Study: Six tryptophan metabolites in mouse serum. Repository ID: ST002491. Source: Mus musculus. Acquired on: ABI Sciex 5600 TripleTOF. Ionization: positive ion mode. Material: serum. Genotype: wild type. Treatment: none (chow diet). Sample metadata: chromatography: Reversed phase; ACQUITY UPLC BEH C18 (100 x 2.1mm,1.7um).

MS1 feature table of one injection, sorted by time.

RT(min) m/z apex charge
17.05 438.376 1.3e3 -
17.05 444.334 1.3e3 -
17.05 905.465 5.2e2 -
17.05 807.621 5.0e2 -
17.05 507.359 4.5e2 -
17.09 676.449 1.0e3 1
17.09 858.592 9.9e2 1
17.09 422.380 8.2e2 -
17.09 738.506 7.5e2 -
17.09 577.513 6.4e2 -
17.09 728.520 5.8e2 -
17.09 339.158 4.5e2 -
17.14 359.313 1.3e3 -
17.14 336.325 9.4e2 -
17.14 780.083 8.3e2 -
17.14 864.636 6.2e2 -
17.14 423.764 5.8e2 -
17.14 910.517 4.4e2 -
17.14 835.532 3.8e2 -
17.14 433.758 3.6e2 -
17.18 341.303 7.6e2 -
17.18 768.539 5.3e2 -
17.22 373.209 1.3e3 -
17.22 813.610 9.3e2 -
17.22 845.535 6.0e2 -
17.22 777.571 5.5e2 -
17.22 880.463 5.4e2 -
17.22 722.493 2.9e2 -
17.27 796.529 1.3e3 1
17.27 848.560 1.3e3 -
17.27 775.559 1.0e3 -
17.27 801.578 9.1e2 -
17.27 815.561 8.6e2 -
17.27 873.552 7.7e2 -
17.27 837.611 7.6e2 -
17.27 787.668 7.3e2 -
17.27 509.279 6.9e2 -
17.27 766.648 5.8e2 -
17.27 794.513 5.4e2 -
17.27 393.604 5.0e2 -
17.27 343.681 4.4e2 -
17.31 780.077 8.5e2 -
17.31 753.580 7.9e2 -
17.31 734.559 7.9e2 -
17.31 826.585 6.9e2 -
17.31 796.755 4.7e2 -
17.35 219.210 1.2e3 -
17.35 824.573 8.4e2 -
17.35 313.146 7.1e2 -
17.35 360.320 7.1e2 -
17.35 894.590 6.0e2 -
17.35 839.553 5.5e2 -
17.35 884.491 4.3e2 -
17.35 729.587 4.1e2 -
17.40 354.172 1.3e3 -
17.40 840.566 1.2e3 -
17.40 892.873 8.3e2 -
17.40 928.538 3.9e2 -
17.44 771.595 1.1e3 -
17.44 810.523 7.0e2 -
17.44 706.490 5.6e2 1
17.44 734.499 5.5e2 -
17.44 228.194 5.3e2 -
17.44 421.246 4.5e2 -
17.44 403.311 4.5e2 -
17.44 435.767 3.2e2 -
17.48 814.558 1.1e3 -
17.48 741.520 9.9e2 -
17.48 842.570 7.6e2 -
17.48 850.553 5.7e2 -
17.48 862.629 5.6e2 -
17.48 812.025 4.9e2 -
17.48 688.552 4.9e2 -
17.48 787.519 4.1e2 -
17.48 758.645 3.4e2 -
17.48 353.155 3.0e2 -
17.53 874.568 1.0e3 -
17.53 925.697 3.5e2 -
17.57 553.252 1.2e3 -
17.57 602.413 6.2e2 -
17.57 532.274 6.0e2 -
17.57 506.362 5.8e2 -
17.57 532.353 5.8e2 -
17.57 793.050 3.7e2 -
17.61 769.553 4.3e2 -
17.61 818.053 3.8e2 -
17.66 849.648 6.1e2 -
17.66 427.249 5.2e2 -
17.66 844.544 5.1e2 -
17.66 433.254 4.6e2 -
17.66 853.648 2.6e2 -
17.70 799.563 1.1e3 -
17.70 824.564 9.8e2 -
17.70 122.095 8.9e2 -
17.70 413.262 6.2e2 -
17.70 894.597 6.1e2 -
17.70 930.562 5.9e2 -
17.70 840.636 5.2e2 -
17.70 441.209 4.6e2 -
17.74 349.210 1.1e3 -
17.74 776.571 8.6e2 -
17.74 742.524 5.4e2 -
17.74 908.571 4.9e2 -
17.74 335.124 4.3e2 -
17.79 756.162 1.0e3 -
17.79 814.567 9.5e2 -
17.79 845.532 7.8e2 -
17.79 842.562 7.7e2 -
17.79 743.571 6.9e2 -
17.79 896.556 6.8e2 -
17.79 423.767 5.8e2 -
17.79 772.596 5.7e2 -
17.79 888.562 4.7e2 -
17.83 599.499 1.1e3 1
17.83 776.515 5.4e2 -
17.83 84.994 4.5e2 -
17.83 433.752 4.0e2 -
17.83 840.505 3.3e2 -
17.87 705.477 1.1e3 -
17.87 552.399 1.0e3 -
17.87 408.248 7.0e2 2
17.87 841.572 5.2e2 -
17.87 802.599 4.3e2 -
17.87 787.512 4.3e2 -
17.87 811.028 4.0e2 -
17.92 823.540 1.1e3 -
17.92 817.582 9.6e2 -
17.92 406.743 6.7e2 -
17.92 718.555 6.4e2 -
17.92 793.546 4.9e2 -
17.92 739.505 4.1e2 -
17.92 266.171 4.1e2 -
17.92 353.154 3.6e2 -
17.96 816.581 1.1e3 -
17.96 796.576 9.1e2 -
17.96 928.468 9.1e2 -
17.96 709.509 8.1e2 -
17.96 812.494 6.7e2 -
17.96 431.747 6.5e2 -
17.96 878.556 6.3e2 -
17.96 844.526 6.0e2 -
17.96 422.759 5.9e2 -
17.96 368.182 5.1e2 -
17.96 397.751 4.1e2 -
17.96 381.350 3.8e2 -
18.00 765.553 8.5e2 -
18.00 504.342 7.7e2 -
18.00 397.180 7.0e2 -
18.00 836.537 6.0e2 -
18.00 840.954 5.5e2 -
18.04 880.467 1.0e3 -
18.09 742.564 1.1e3 -
18.09 882.573 9.0e2 -
18.09 786.526 8.2e2 -
18.09 827.587 7.6e2 -
18.09 838.545 6.9e2 -
18.09 891.802 5.4e2 -
18.09 838.146 4.7e2 -
18.13 824.647 1.2e3 1
18.13 800.567 1.2e3 -
18.13 720.547 9.7e2 -
18.13 757.149 9.5e2 -
18.13 796.757 9.2e2 -
18.13 876.544 8.9e2 -
18.13 848.648 8.8e2 -
18.13 871.886 8.0e2 -
18.13 319.190 7.9e2 -
18.13 426.995 6.9e2 -
18.13 716.561 6.5e2 -
18.13 802.047 5.9e2 -
18.17 847.545 1.4e3 -
18.17 742.572 1.3e3 -
18.17 197.151 1.2e3 -
18.17 805.624 1.2e3 -
18.17 876.559 1.1e3 -
18.17 185.152 1.1e3 -
18.17 842.564 1.0e3 -
18.17 764.553 1.0e3 -
18.17 387.183 1.0e3 -
18.17 687.549 9.9e2 -
18.17 793.040 8.9e2 -
18.17 907.565 8.1e2 -
18.17 851.580 8.1e2 -
18.17 862.621 7.9e2 -
18.17 758.150 7.9e2 -
18.17 544.332 7.7e2 -
18.17 880.544 7.1e2 -
18.17 868.538 7.1e2 -
18.17 797.516 6.2e2 -
18.17 740.553 5.7e2 -
18.17 437.092 5.0e2 -
18.17 139.147 5.0e2 -
18.22 742.525 1.2e3 -
18.22 445.365 1.2e3 -
18.22 892.579 1.2e3 1
18.22 788.535 1.1e3 -
18.22 796.585 1.0e3 -
18.22 925.705 1.0e3 -
18.22 806.643 7.2e2 -
18.26 686.432 9.1e2 -
